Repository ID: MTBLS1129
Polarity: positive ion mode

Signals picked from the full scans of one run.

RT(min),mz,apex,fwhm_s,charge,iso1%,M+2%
0.07,220.020,7.1e3,5,-,-,-
0.11,158.958,9.8e3,5,-,-,-
0.14,279.092,8.9e3,5,-,-,-
0.16,215.089,8.4e3,7,-,-,-
0.19,231.907,6.6e3,4,-,-,-
0.20,231.904,6.5e3,7,-,-,-
0.21,215.092,7.8e3,6,-,-,-
0.21,290.944,9.5e3,3,-,-,-
0.22,279.089,7.9e3,2,-,-,-
0.23,220.020,6.7e3,3,-,-,-
0.24,255.942,1.1e4,8,-,-,-
0.25,232.927,6.8e3,3,-,-,-
0.25,272.933,6.1e3,2,-,-,-
0.27,167.010,8.4e3,9,-,-,-
0.28,273.951,1.6e4,10,-,-,-
0.28,203.220,9.6e3,2,-,-,-
0.29,146.162,1.7e4,2,-,-,-
0.29,129.135,1.3e4,2,1,10,-
0.29,112.109,1.1e4,2,1,11,-
0.30,274.965,6.4e3,4,-,-,-
0.30,187.054,2.5e4,2,1,17,16
0.30,145.003,7.3e3,3,-,-,-
0.30,202.629,6.4e3,2,-,-,-
0.31,112.004,3.1e4,2,-,-,-
0.31,111.007,2.9e4,2,-,-,-
0.31,151.033,2.7e4,2,-,-,-
0.31,82.012,2.5e4,2,-,-,-
0.31,169.042,1.8e4,1,-,-,-
0.31,239.966,1.7e4,2,-,-,-
0.31,198.938,1.7e4,2,1,18,-
0.31,206.619,1.6e4,1,-,-,-
0.31,341.189,1.6e4,2,-,-,-
0.31,95.057,1.4e4,2,-,-,-
0.31,178.120,1.3e4,2,2,23,-
0.31,146.027,1.3e4,2,-,-,-
0.31,255.938,1.2e4,1,-,-,-
0.31,182.089,1.0e4,1,-,-,-
0.31,126.996,8.6e3,1,-,-,-
0.31,262.007,8.4e3,2,-,-,-
0.31,210.593,8.0e3,2,-,-,-
0.31,323.091,7.7e3,2,-,-,-
0.31,195.085,7.6e3,2,-,-,-
0.31,168.022,7.3e3,2,-,-,-
0.31,168.563,7.2e3,2,-,-,-
0.31,216.631,7.1e3,2,-,-,-
0.31,182.589,7.1e3,2,-,-,-
0.31,142.589,6.5e3,2,-,-,-
0.31,300.073,6.0e3,1,-,-,-
0.31,73.529,5.5e3,2,-,-,-
0.31,204.131,2.8e4,2,-,-,-
0.31,416.225,1.2e4,1,-,-,-
0.31,398.214,1.1e4,2,-,-,-
0.31,261.153,1.0e4,1,-,-,-
0.31,213.094,9.3e3,2,-,-,-
0.31,354.185,9.1e3,1,-,-,-
0.31,372.259,8.2e3,2,-,-,-
0.31,216.947,6.6e3,2,1,25,-
0.32,84.078,2.5e4,2,-,-,-
0.32,442.178,1.3e4,1,-,-,-
0.32,288.920,3.4e4,1,-,-,-
0.32,404.992,2.1e4,1,-,-,-
0.32,169.093,1.8e4,1,-,-,-
0.32,424.892,1.3e4,1,-,-,-
0.32,443.122,1.3e4,1,-,-,-
0.32,524.994,1.1e4,1,-,-,-
0.32,540.968,1.1e4,1,-,-,-
0.32,272.943,1.1e4,1,-,-,-
0.32,321.032,9.6e3,1,-,-,-
0.32,420.968,9.6e3,1,-,-,-
0.32,220.932,7.1e3,1,-,-,-
0.32,608.961,5.7e3,1,-,-,-
0.32,356.908,5.5e3,2,-,-,-
0.33,304.894,3.9e4,1,-,-,-
0.33,546.989,3.4e4,1,-,-,-
0.33,562.960,3.3e4,1,-,-,-
0.33,320.869,2.7e4,2,-,-,-
0.33,200.039,2.0e4,2,-,-,-
0.33,494.976,1.8e4,2,-,-,-
0.33,440.867,1.6e4,1,-,-,-
0.33,456.843,1.2e4,1,-,-,-
0.33,630.954,1.1e4,1,-,-,-
0.33,336.842,1.1e4,2,-,-,-
0.33,614.978,1.0e4,1,-,-,-
0.33,508.858,8.9e3,1,-,-,-
0.33,188.172,8.1e3,2,-,-,-
0.33,524.833,7.6e3,2,-,-,-
0.33,177.058,7.4e3,1,-,-,-
0.33,193.033,7.2e3,1,-,-,-
0.33,660.806,6.5e3,1,-,-,-
0.33,766.927,6.2e3,1,-,-,-
0.33,322.866,5.5e3,1,-,-,-
0.33,712.820,5.4e3,1,-,-,-
0.33,189.156,5.2e3,2,-,-,-
0.33,666.827,4.1e4,1,-,-,-
0.33,494.809,4.1e4,1,-,-,-
0.33,750.788,4.0e4,1,-,-,-
0.33,514.875,3.9e4,1,-,-,-
0.33,219.080,3.9e4,2,-,-,-
0.33,682.801,3.9e4,1,-,-,-
0.33,216.011,3.8e4,2,1,7,-
0.33,582.863,3.2e4,1,-,-,-
0.33,326.886,3.0e4,1,-,-,-
0.33,818.778,2.9e4,1,-,-,-
0.33,106.948,2.7e4,1,-,-,-
0.33,430.913,2.6e4,1,-,-,-
0.33,766.761,2.5e4,1,-,-,-
0.33,630.786,2.4e4,1,-,-,-
0.33,480.835,2.3e4,1,-,-,-
0.33,650.850,2.3e4,1,-,-,-
0.33,834.746,2.2e4,1,-,-,-
0.33,562.800,2.2e4,1,-,-,-
0.33,342.858,2.2e4,1,-,-,-
0.33,362.928,2.2e4,1,-,-,-
0.33,886.764,2.1e4,1,-,-,-
0.33,464.860,1.9e4,1,-,-,-
0.33,578.937,1.7e4,2,-,-,-
0.33,124.919,1.6e4,1,-,-,-
0.33,902.735,1.6e4,1,-,-,-
0.33,371.030,1.4e4,1,-,-,-
0.33,396.873,1.4e4,1,-,-,-
0.33,310.911,1.3e4,1,-,-,-
0.33,412.846,1.3e4,1,-,-,-
0.33,786.825,1.2e4,1,-,-,-
0.33,496.806,1.1e4,1,-,-,-
0.33,244.923,1.1e4,1,-,-,-
0.33,548.822,9.7e3,1,-,-,-
0.33,498.902,9.7e3,1,-,-,-
0.33,90.974,8.9e3,2,-,-,-
0.33,510.948,8.6e3,1,-,-,-
0.33,566.892,8.4e3,1,-,-,-
0.33,351.987,7.9e3,1,-,-,-
0.33,752.789,7.9e3,1,-,-,-
0.33,684.799,7.1e3,1,-,-,-
0.33,355.055,6.3e3,2,-,-,-
0.33,702.862,5.4e3,1,-,-,-
0.34,251.029,4.1e4,1,-,-,-
0.34,197.098,9.2e3,2,-,-,-
0.34,213.072,9.0e3,1,-,-,-
0.34,179.086,6.6e3,2,-,-,-
0.34,239.918,2.3e4,1,-,-,-
0.34,212.848,6.0e3,1,-,-,-
0.35,180.901,2.2e4,1,-,-,-
0.35,196.874,1.8e4,1,-,-,-
0.35,164.928,1.6e4,2,-,-,-
0.35,156.074,2.8e4,1,-,-,-
0.35,110.068,2.2e4,1,-,-,-
0.35,169.983,1.8e4,1,-,-,-
0.35,304.158,1.5e4,2,-,-,-
0.35,169.055,1.1e4,1,-,-,-
0.35,333.177,1.0e4,1,-,-,-
0.35,238.042,9.7e3,1,-,-,-
0.35,185.957,9.4e3,2,-,-,-
0.35,326.012,9.1e3,1,-,-,-
0.35,152.028,9.0e3,2,-,-,-
0.35,151.045,8.7e3,2,-,-,-
0.35,332.989,8.3e3,4,-,-,-
0.35,290.142,7.5e3,1,-,-,-
0.35,348.961,6.4e3,1,-,-,-
0.35,304.992,6.2e3,2,-,-,-
0.35,289.941,5.7e3,1,-,-,-
0.35,311.000,5.7e3,1,-,-,-
0.35,361.182,5.5e3,1,-,-,-
0.36,84.042,2.0e4,2,-,-,-
0.36,283.017,1.5e4,2,-,-,-
0.36,316.992,1.3e4,6,-,-,-
0.36,511.099,1.1e4,2,-,-,-
0.36,290.962,1.0e4,2,-,-,-
0.36,274.989,1.0e4,2,-,-,-
0.36,241.029,8.9e3,2,-,-,-
0.36,192.022,7.3e3,2,-,-,-
0.36,332.983,6.6e3,2,-,-,-
0.36,195.000,6.5e3,2,-,-,-
0.36,417.243,6.2e3,2,-,-,-
0.36,405.201,6.1e3,2,-,-,-
0.36,489.114,1.8e4,2,-,-,-
0.36,102.052,7.2e3,2,-,-,-
0.36,268.978,7.1e3,3,-,-,-
0.36,381.080,6.9e3,2,-,-,-
0.36,313.025,5.6e3,2,-,-,-
0.37,253.007,2.9e4,3,-,-,-
0.37,365.103,1.6e4,2,-,-,-
0.37,80.970,7.1e3,2,-,-,-
0.37,129.063,3.1e4,2,-,-,-
0.37,112.997,1.7e4,2,-,-,-
0.37,114.063,1.2e4,2,-,-,-
0.37,178.141,1.1e4,1,-,-,-
0.37,414.969,7.8e3,3,-,-,-
0.38,274.090,3.6e4,2,-,-,-
0.38,292.102,1.6e4,2,-,-,-
0.38,487.029,1.2e4,1,-,-,-
0.38,471.056,1.0e4,2,-,-,-
0.38,173.038,9.0e3,2,-,-,-
0.38,370.052,7.6e3,2,-,-,-
0.38,354.075,7.3e3,1,-,-,-
0.38,138.051,5.5e3,3,-,-,-
0.38,360.225,4.2e4,2,-,-,-
0.38,689.212,3.3e4,2,1,22,7
0.38,298.050,2.0e4,2,-,-,-
0.38,228.975,1.6e4,2,-,-,-
0.38,244.078,1.3e4,2,-,-,-
0.38,705.188,1.3e4,1,-,-,-
0.38,308.088,7.0e3,2,-,-,-
0.39,348.068,2.9e4,2,1,12,7
0.39,461.272,2.5e4,1,1,22,-
0.39,517.261,1.9e4,1,-,-,-
0.39,213.057,1.8e4,2,-,-,-
0.39,141.062,1.8e4,2,-,-,-
0.39,542.367,1.3e4,1,1,29,-
0.39,345.214,1.1e4,2,-,-,-
0.39,247.041,1.0e4,2,-,-,-
0.39,374.235,9.6e3,2,-,-,-
0.39,305.138,9.3e3,2,-,-,-
0.39,217.116,8.9e3,2,-,-,-
0.39,314.082,8.1e3,3,-,-,-
0.39,245.112,7.6e3,2,-,-,-
0.39,363.184,7.6e3,2,-,-,-
0.39,290.134,7.5e3,2,-,-,-
0.39,347.227,7.4e3,1,-,-,-
0.39,303.202,6.9e3,2,-,-,-
0.39,317.215,6.3e3,2,-,-,-
0.39,171.073,6.1e3,1,-,-,-
0.39,546.306,5.4e3,2,-,-,-
0.39,430.236,5.3e3,3,-,-,-
0.39,416.247,5.2e3,2,-,-,-
0.40,255.144,3.0e4,2,-,-,-
0.40,125.068,2.2e4,2,-,-,-
0.40,246.177,2.0e4,2,-,-,-
0.40,136.059,1.9e4,2,-,-,-
0.40,112.048,1.6e4,2,-,-,-
0.40,123.053,1.5e4,2,-,-,-
0.40,152.054,1.2e4,2,-,-,-
0.40,188.101,9.2e3,2,-,-,-
0.40,346.036,8.4e3,3,-,-,-
0.40,187.105,8.2e3,2,-,-,-
0.40,319.138,7.8e3,1,-,-,-
0.40,279.092,7.8e3,6,-,-,-
0.40,324.055,7.4e3,1,-,-,-
0.40,338.178,6.0e3,2,-,-,-
0.40,313.161,5.9e3,2,-,-,-
0.40,417.251,5.7e3,2,-,-,-
0.40,192.157,2.7e4,2,-,-,-
0.40,277.100,9.5e3,3,-,-,-
0.40,275.933,8.2e3,6,-,-,-
0.40,405.205,7.7e3,2,-,-,-
0.40,174.146,5.5e3,2,-,-,-
0.41,193.928,1.0e4,8,-,-,-
0.41,223.959,5.5e3,3,-,-,-
0.42,279.089,7.3e3,5,-,-,-
0.42,202.037,5.8e3,3,-,-,-
0.42,179.986,5.6e3,8,-,-,-
0.42,172.953,5.5e3,4,-,-,-
0.42,223.962,5.7e3,3,-,-,-
0.43,161.977,1.1e4,8,-,-,-
0.43,136.929,3.4e4,9,-,-,-
0.43,265.020,1.5e4,7,-,-,-
0.44,236.070,2.1e4,13,-,-,-
0.44,218.980,1.3e4,7,-,-,-
0.44,218.148,8.3e3,7,1,14,-
0.44,169.033,7.5e3,5,-,-,-
0.45,195.966,2.4e4,9,-,-,-
0.45,130.524,5.5e3,7,-,-,-
0.48,113.961,2.2e4,7,-,-,-
0.49,156.039,6.2e3,5,2,11,-
0.49,123.037,5.2e3,5,-,-,-
0.49,215.089,6.4e3,9,-,-,-
0.51,159.966,7.6e3,5,-,-,-
0.51,118.120,5.3e3,2,-,-,-
0.51,160.985,5.6e3,5,-,-,-
0.52,110.007,2.4e4,7,-,-,-
0.52,316.053,4.3e4,2,-,-,-
0.52,241.977,3.9e4,2,-,-,-
0.52,88.951,3.5e4,1,-,-,-
0.52,77.037,2.0e4,3,-,-,-
0.52,88.021,1.8e4,2,-,-,-
0.52,231.905,1.2e4,1,-,-,-
0.52,280.092,1.1e4,2,-,-,-
0.53,125.069,1.9e4,2,-,-,-
0.53,136.060,1.3e4,2,-,-,-
0.53,202.039,1.2e4,2,-,-,-
0.53,277.100,5.5e3,2,-,-,-
0.54,274.188,1.7e4,2,-,-,-
0.54,113.035,2.8e4,1,-,-,-
0.54,112.050,1.7e4,2,-,-,-
0.54,348.068,1.1e4,2,-,-,-
0.54,259.137,9.3e3,2,-,-,-
0.54,290.134,6.0e3,3,-,-,-
0.55,236.073,1.9e4,8,-,-,-
0.55,192.159,1.8e4,2,-,-,-
0.55,324.058,5.7e3,2,-,-,-
0.55,113.964,3.2e4,207,1,7,4
0.55,226.961,2.7e4,3,-,-,-
0.55,152.003,2.5e4,2,1,9,-
0.55,201.007,2.1e4,2,-,-,-
0.55,110.976,2.0e4,2,-,-,-
0.55,265.023,1.6e4,9,-,-,-
0.55,136.025,1.5e4,2,-,-,-
0.55,309.049,1.1e4,2,-,-,-
0.55,154.035,7.0e3,2,-,-,-
0.55,139.017,6.6e3,7,-,-,-
0.55,393.000,6.0e3,2,-,-,-
0.55,183.008,6.0e3,1,-,-,-
0.55,244.971,5.7e3,3,-,-,-
0.56,188.024,3.0e4,3,-,-,-
0.56,170.012,2.6e4,3,-,-,-
0.56,346.996,1.9e4,2,-,-,-
0.56,297.014,1.7e4,2,-,-,-
0.56,252.988,1.3e4,3,-,-,-
0.56,158.506,7.9e3,3,-,-,-
0.56,167.512,6.2e3,3,-,-,-
0.56,315.025,5.9e3,3,-,-,-
0.56,206.035,5.5e3,2,-,-,-
0.56,424.993,5.2e3,2,-,-,-
0.57,302.970,9.9e3,3,-,-,-
0.57,231.138,6.3e3,2,-,-,-
0.58,461.271,6.1e3,2,1,26,-
0.59,324.045,7.1e3,2,-,-,-
0.59,258.943,6.7e3,2,-,-,-
0.60,193.003,1.5e4,5,-,-,-
0.60,295.065,9.3e3,3,-,-,-
0.60,374.026,9.1e3,2,-,-,-
0.60,409.000,6.0e3,2,-,-,-
0.60,120.019,5.7e3,3,-,-,-
0.60,311.032,5.3e3,2,-,-,-
0.60,237.989,1.9e4,3,-,-,-
0.60,205.020,1.6e4,3,1,24,-
0.60,272.967,1.5e4,3,-,-,-
0.60,117.519,9.7e3,3,-,-,-
0.60,357.035,8.4e3,2,1,25,-
0.60,239.009,5.9e3,3,-,-,-
0.60,108.514,5.7e3,3,-,-,-
0.62,166.072,6.8e3,3,-,-,-
0.63,128.950,2.0e4,335,-,-,-
0.63,218.980,5.3e3,4,-,-,-
0.64,229.152,6.7e3,2,-,-,-
0.64,139.987,5.4e3,29,-,-,-
0.66,181.058,1.6e4,3,1,10,-
0.66,282.119,1.1e4,3,-,-,-
0.67,405.209,6.9e3,4,1,17,-
0.68,236.992,3.6e4,3,-,-,-
0.68,348.069,3.4e4,4,1,11,-
0.68,136.014,2.1e4,3,-,-,-
0.68,290.135,1.7e4,4,1,14,-
0.68,158.154,8.7e3,4,-,-,-
0.68,255.006,7.9e3,6,-,-,-
0.69,130.050,8.8e3,4,-,-,-
0.69,250.025,5.8e3,3,-,-,-
0.69,232.013,5.8e3,3,-,-,-
0.70,116.053,9.4e3,4,-,-,-
0.71,248.149,1.6e4,7,1,15,-
0.72,310.176,8.3e3,4,1,18,-
0.74,141.958,3.2e4,88,-,-,-
0.75,159.969,1.1e4,77,-,-,-
0.75,255.945,6.6e3,7,-,-,-
0.76,236.070,2.0e4,6,-,-,-
0.76,290.945,5.8e3,14,-,-,-
0.76,232.927,5.3e3,8,-,-,-
0.77,154.990,6.4e3,167,-,-,-
0.77,203.034,6.9e3,6,-,-,-
0.78,118.123,7.1e3,14,-,-,-
0.80,236.073,2.2e4,5,-,-,-
0.81,346.017,7.9e3,5,-,-,-
0.81,318.167,5.7e3,3,-,-,-
0.82,171.536,1.7e4,6,-,-,-
0.82,347.039,6.6e3,4,-,-,-
0.82,181.026,6.2e3,3,-,-,-
0.83,113.035,2.5e4,6,-,-,-
0.83,203.007,1.3e4,4,-,-,-
0.83,380.994,5.5e3,6,1,17,-
0.83,162.529,1.3e4,6,-,-,-
0.83,192.007,6.7e3,6,-,-,-
0.83,210.018,6.3e3,6,-,-,-
0.84,269.160,3.3e4,3,1,15,-
0.84,152.057,2.7e4,8,-,-,-
0.84,313.051,1.1e4,6,-,-,-
0.84,264.048,6.0e3,3,-,-,-
0.84,196.986,5.5e3,6,-,-,-
0.85,401.049,1.7e4,3,1,13,-
0.85,156.981,1.7e4,4,-,-,-
0.85,216.017,1.3e4,3,-,-,-
0.85,198.006,1.0e4,4,-,-,-
0.85,283.024,8.2e3,5,-,-,-
0.85,260.195,6.0e3,7,-,-,-
0.85,464.098,5.3e3,3,-,-,-
0.86,338.053,7.0e3,3,-,-,-
0.86,95.049,2.8e4,5,1,7,-
0.86,91.054,2.7e4,4,1,7,-
0.86,204.067,9.8e3,3,1,12,-
0.86,317.997,6.7e3,4,-,-,-
0.86,121.064,6.3e3,4,-,-,-
0.87,266.033,2.4e4,4,-,-,-
0.87,118.065,7.9e3,2,-,-,-
0.87,220.023,5.2e3,3,-,-,-
0.89,326.181,6.4e3,5,-,-,-
0.90,322.077,5.5e3,6,-,-,-
0.91,204.978,5.5e3,3,-,-,-
0.92,173.030,1.4e4,3,1,19,-
0.92,272.956,1.0e4,3,-,-,-
0.92,240.975,7.2e3,5,-,-,-
0.92,202.038,7.1e3,4,-,-,-
0.92,330.999,6.1e3,3,-,-,-
